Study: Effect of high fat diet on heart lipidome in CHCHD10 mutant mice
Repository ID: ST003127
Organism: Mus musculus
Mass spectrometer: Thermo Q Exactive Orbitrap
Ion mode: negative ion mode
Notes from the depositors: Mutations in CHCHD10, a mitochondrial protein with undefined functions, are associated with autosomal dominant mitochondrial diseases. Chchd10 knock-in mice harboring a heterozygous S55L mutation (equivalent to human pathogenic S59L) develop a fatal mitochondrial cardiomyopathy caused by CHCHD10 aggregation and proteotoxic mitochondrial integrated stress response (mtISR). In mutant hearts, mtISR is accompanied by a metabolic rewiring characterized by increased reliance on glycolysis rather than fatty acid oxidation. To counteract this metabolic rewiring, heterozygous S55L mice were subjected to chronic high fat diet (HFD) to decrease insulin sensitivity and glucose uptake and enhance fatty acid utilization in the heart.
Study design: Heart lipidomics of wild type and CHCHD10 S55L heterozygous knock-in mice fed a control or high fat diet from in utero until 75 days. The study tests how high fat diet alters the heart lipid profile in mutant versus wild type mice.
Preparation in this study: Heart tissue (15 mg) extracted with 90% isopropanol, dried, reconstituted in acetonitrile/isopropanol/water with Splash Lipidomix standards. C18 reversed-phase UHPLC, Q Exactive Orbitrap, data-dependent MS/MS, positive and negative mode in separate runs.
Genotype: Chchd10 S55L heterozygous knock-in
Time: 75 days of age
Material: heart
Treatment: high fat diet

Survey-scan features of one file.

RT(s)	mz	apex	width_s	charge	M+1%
678	816.5418	6.8e4	22	1	56
685	885.4922	8.9e4	14	1	59
685	586.4392	5.9e4	32	1	20
687	902.4824	5.1e4	14	1	43
688	945.4897	1.9e5	11	1	48
689	764.5520	1.6e5	10	1	47
689	585.4359	1.4e5	32	-	-
696	443.2482	6.2e4	16	1	32
700	715.5385	4.8e4	16	1	51
704	843.5209	6.1e4	11	1	56
709	743.4885	1.4e5	15	1	47
712	899.5313	6.6e4	14	1	59
715	867.5200	2.6e5	11	1	57
716	854.4995	4.7e5	12	1	52
716	861.4917	1.1e5	10	1	47
716	669.4962	5.6e4	14	1	42
718	876.4816	7.6e4	12	1	58
721	604.4629	9.9e4	12	1	39
724	819.5206	1.1e5	11	1	53
726	695.5116	7.9e4	39	1	42
728	880.5158	7.2e4	15	1	63
728	712.5020	4.4e4	42	-	-
730	818.5572	5.8e4	22	1	53
731	901.5469	5.1e4	22	1	53
734	905.5210	6.5e4	12	1	64
735	889.4628	5.1e4	11	1	61
736	922.4687	6.1e4	11	1	47
737	837.4913	4.4e5	11	1	52
737	854.4798	2.3e5	10	1	39
737	905.4791	1.6e5	10	1	52
737	827.4626	7.3e4	11	1	52
737	973.4662	6.7e4	10	1	31
739	899.4621	4.7e4	11	1	51
743	846.5882	1.1e5	15	1	54
746	843.5199	2.7e5	12	1	57
746	1532.8350	4.8e4	12	1	74
746	1287.5755	4.4e4	13	1	57
750	626.5126	8.0e4	11	1	39
752	852.4813	1.2e5	12	1	54
752	915.4802	5.1e4	11	1	55
